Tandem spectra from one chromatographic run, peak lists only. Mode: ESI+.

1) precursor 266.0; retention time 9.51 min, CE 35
<pre>
[249.1]=100
</pre>

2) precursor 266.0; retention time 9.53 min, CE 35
<pre>
[249.1]=100
</pre>

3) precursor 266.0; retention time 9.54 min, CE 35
<pre>
[249.1]=100
</pre>

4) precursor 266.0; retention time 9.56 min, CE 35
<pre>
[249.0]=100
</pre>

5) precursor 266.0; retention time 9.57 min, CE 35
<pre>
[249.1]=100
</pre>

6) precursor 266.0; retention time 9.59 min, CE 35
<pre>
[249.1]=100
</pre>

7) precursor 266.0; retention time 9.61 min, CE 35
<pre>
[249.0]=100
</pre>

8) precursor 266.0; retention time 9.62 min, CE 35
<pre>
[249.0]=100
</pre>

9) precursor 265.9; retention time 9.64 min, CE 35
<pre>
[249.0]=100
</pre>

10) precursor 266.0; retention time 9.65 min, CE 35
<pre>
[249.1]=100
</pre>

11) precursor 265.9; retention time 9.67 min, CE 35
<pre>
[249.1]=100
</pre>

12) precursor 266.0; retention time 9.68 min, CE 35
<pre>
[249.1]=100
</pre>

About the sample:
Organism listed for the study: Lotus japonicus
Mass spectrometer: LTQ-FT (Thermo Fisher Scientific)
Sample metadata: tissue: leaf; ecotype: MG-20; organism: Lotus japonicus
Title: Metabolic profiling of flavonoids in Lotus japonicus
Accession: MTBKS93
